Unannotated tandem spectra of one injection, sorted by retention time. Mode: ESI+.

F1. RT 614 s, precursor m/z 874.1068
874.1066,100;
872.5955,20;
795.5468,5;
737.5032,7;
679.4603,7;
621.4170,8;
563.3775,7;
505.3345,7;
447.2936,8;
389.2519,5;
186.1250,5;
175.1333,5;
157.1225,4;
117.0913,6

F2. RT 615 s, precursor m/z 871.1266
795.5433,61;
737.5009,70;
679.4591,80;
621.4182,88;
563.3773,87;
505.3353,92;
447.2927,96;
389.2522,79;
233.1747,63;
186.1249,63;
175.1333,100;
157.1227,68;
157.1039,47;
117.0910,97

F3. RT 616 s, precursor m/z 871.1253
853.5858,41;
795.5433,55;
737.5043,80;
679.4598,77;
621.4191,80;
563.3774,82;
505.3348,76;
447.2928,74;
389.2514,52;
233.1752,51;
186.1255,54;
175.1333,73;
157.1221,57;
117.0914,100

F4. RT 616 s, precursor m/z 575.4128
575.4111,87;
505.3365,41;
447.2915,51;
389.2522,64;
233.1748,47;
175.1342,75;
166.1308,38;
157.1220,54;
137.1070,34;
117.0910,100;
115.0753,44;
108.0866,93;
99.0802,63;
87.0447,57

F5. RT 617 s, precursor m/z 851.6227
367.2697,11;
291.2194,15;
233.1754,46;
175.1336,85;
166.1281,25;
159.1379,12;
157.1233,45;
137.1070,26;
117.0911,100;
115.0754,41;
108.0864,66;
101.0957,9;
99.0806,31;
87.0447,29

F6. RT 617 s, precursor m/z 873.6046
873.6045,100;
795.5440,5;
737.5026,6;
679.4614,7;
621.4180,8;
563.3770,8;
505.3356,8;
447.2928,8;
389.2523,6;
186.1245,5;
175.1331,5;
157.1225,4;
157.1047,3;
117.0911,7

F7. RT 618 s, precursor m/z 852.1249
367.2676,11;
291.2172,13;
233.1758,40;
176.1365,11;
175.1338,84;
166.1290,15;
157.1227,39;
137.1075,35;
117.0912,100;
115.0756,40;
108.0862,63;
101.0968,9;
99.0808,26;
87.0446,37

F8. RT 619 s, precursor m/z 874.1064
874.1074,100;
872.5983,10;
795.5444,5;
737.5034,6;
679.4608,7;
621.4182,7;
563.3766,8;
505.3354,8;
447.2932,7;
389.2525,5;
186.1245,5;
175.1330,4;
157.1222,4;
117.0912,7

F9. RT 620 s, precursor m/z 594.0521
591.4060,26;
591.0718,59;
590.7356,100;
590.4023,29;
563.3751,23;
447.2896,23;
423.1892,24;
365.1426,23;
307.1032,30;
249.0631,47;
247.0486,24;
209.0323,23;
203.0952,28;
174.0733,44

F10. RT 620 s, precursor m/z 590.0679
590.0687,100;
563.3783,7;
505.3369,7;
447.2908,7;
307.1037,8;
249.0644,9;
247.0490,6;
233.1137,6;
232.1144,11;
204.0913,6;
203.0931,14;
175.0712,6;
174.0722,21;
155.0780,7

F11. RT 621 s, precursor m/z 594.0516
591.4008,24;
591.0724,51;
590.7371,100;
563.3763,24;
505.3355,24;
447.2906,24;
365.1467,22;
307.1066,24;
249.0629,50;
247.0481,35;
232.1136,29;
203.0943,33;
175.0707,26;
174.0728,46

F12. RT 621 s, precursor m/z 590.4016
590.4010,100;
563.3784,8;
505.3372,8;
447.2933,7;
389.2484,8;
333.2051,7;
261.1376,9;
249.0627,11;
247.0470,8;
233.1152,8;
232.1145,12;
209.0333,6;
203.0938,13;
174.0723,17

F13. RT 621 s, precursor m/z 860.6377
859.0832,96;
858.5795,100;
737.5035,32;
679.4601,35;
621.4170,40;
563.3781,32;
505.3365,36;
447.2931,39;
389.2508,36;
233.1745,34;
175.1330,63;
157.1221,32;
157.1045,29;
117.0916,71

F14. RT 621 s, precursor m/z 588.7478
563.3787,37;
447.2940,35;
333.2055,61;
307.1028,33;
301.1760,42;
261.1353,29;
249.0636,43;
233.1103,34;
232.1144,90;
209.0299,39;
203.0928,90;
175.0684,28;
174.0729,100;
155.0792,54

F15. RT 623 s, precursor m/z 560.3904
560.3913,100;
481.2711,3;
365.1350,3;
282.2807,3;
177.1132,4;
166.0927,3;
144.0773,8;
133.0852,7;
89.0611,6

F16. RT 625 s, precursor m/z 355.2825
355.2837,100;
105.0365,6

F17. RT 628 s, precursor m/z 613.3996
610.4188,47;
610.0837,100;
609.7495,44;
539.2751,20;
481.2325,22;
423.1876,20;
365.1463,27;
307.1072,22;
305.0900,20;
249.0635,36;
232.1146,25;
209.0321,25;
203.0937,27;
174.0723,44

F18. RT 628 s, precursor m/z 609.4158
609.4135,100;
563.3766,9;
505.3352,9;
389.2525,8;
307.1059,7;
261.1344,8;
249.0638,10;
247.0480,8;
232.1131,17;
204.0921,8;
203.0928,15;
175.0721,8;
174.0726,20;
155.0782,10

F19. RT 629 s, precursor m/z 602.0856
563.3763,46;
505.3371,53;
496.3281,37;
467.3108,43;
447.2942,100;
438.2909,52;
409.2691,49;
389.2513,73;
380.2483,40;
313.1996,44;
175.1330,51;
174.0730,42;
117.0912,56;
115.0762,41

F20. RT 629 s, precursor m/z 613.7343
610.4167,75;
610.0848,59;
563.3772,65;
447.2937,48;
423.1882,50;
307.1030,55;
305.0885,50;
261.1352,49;
249.0624,97;
247.0469,55;
232.1136,58;
209.0295,52;
203.0935,76;
174.0726,100

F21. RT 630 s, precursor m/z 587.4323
411.3596,9;
333.1974,10;
233.1757,19;
175.1318,45;
157.1232,30;
137.1074,9;
118.0971,10;
117.0920,100;
115.0758,52;
108.0868,19;
100.0840,9;
99.0810,34;
87.0438,37;
59.0523,9

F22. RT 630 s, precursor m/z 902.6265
902.6247,100;
853.5848,5;
795.5424,5;
737.5023,8;
679.4601,8;
621.4179,8;
563.3763,8;
505.3362,8;
447.2930,8;
389.2517,6;
186.1249,5;
175.1327,5;
157.1223,6;
117.0913,9

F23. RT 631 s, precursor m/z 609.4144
609.4150,100;
563.3790,6;
505.3348,8;
447.2931,9;
389.2497,8;
365.1486,6;
307.1030,5;
261.1364,7;
249.0632,12;
232.1151,11;
209.0316,6;
203.0937,10;
175.0715,6;
174.0720,13

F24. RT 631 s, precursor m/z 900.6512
795.5429,65;
737.5029,81;
679.4615,93;
621.4191,88;
563.3758,84;
505.3347,88;
447.2933,83;
389.2527,74;
233.1756,58;
186.1246,52;
175.1334,81;
157.1227,57;
117.0917,100;
99.0811,47

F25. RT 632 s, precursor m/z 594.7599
563.3774,46;
505.3344,50;
447.2924,62;
389.2492,64;
233.1754,36;
175.1335,73;
166.1275,28;
157.1236,63;
137.1075,44;
117.0913,100;
115.0755,56;
108.0864,84;
99.0807,43;
87.0455,65

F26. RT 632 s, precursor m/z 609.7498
609.7490,100;
563.3738,10;
505.3319,7;
481.2310,4;
447.2942,9;
389.2505,7;
365.1489,4;
307.1041,5;
261.1334,4;
249.0638,7;
232.1136,9;
204.0924,5;
203.0932,7;
174.0719,10

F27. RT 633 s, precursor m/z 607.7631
563.3784,48;
505.3365,61;
447.2933,76;
409.2701,34;
389.2510,65;
380.2436,33;
261.1353,57;
249.0635,53;
233.1120,35;
232.1140,100;
203.0936,74;
174.0722,95;
155.0797,42;
117.0914,53

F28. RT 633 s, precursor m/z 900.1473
795.5443,59;
737.5023,80;
679.4585,76;
621.4187,77;
563.3768,86;
505.3349,86;
447.2931,75;
389.2530,62;
233.1750,55;
186.1245,54;
175.1334,100;
157.1225,54;
157.1043,50;
117.0914,86

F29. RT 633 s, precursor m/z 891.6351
888.1047,51;
737.5020,45;
679.4606,47;
621.4185,44;
563.3776,43;
505.3351,47;
447.2938,62;
389.2509,46;
233.1750,61;
186.1245,45;
175.1329,88;
157.1224,47;
117.0917,100;
115.0757,41

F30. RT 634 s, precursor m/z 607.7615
563.3737,54;
505.3355,48;
447.2937,89;
438.2875,38;
409.2660,46;
389.2527,53;
261.1332,35;
249.0631,53;
232.1133,73;
203.0925,100;
175.1330,34;
174.0720,94;
155.0802,55;
117.0920,43

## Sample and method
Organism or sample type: Homo sapiens
Mass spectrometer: maXis
Study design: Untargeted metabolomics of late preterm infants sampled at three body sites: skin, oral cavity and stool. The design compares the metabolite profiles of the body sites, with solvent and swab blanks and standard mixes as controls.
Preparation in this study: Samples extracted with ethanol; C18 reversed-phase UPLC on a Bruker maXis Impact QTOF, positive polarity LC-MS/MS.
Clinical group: healthy late preterm infant
Method: C18 RP-UPLC maXis Impact positive mode
Material: oral cavity swab
Repository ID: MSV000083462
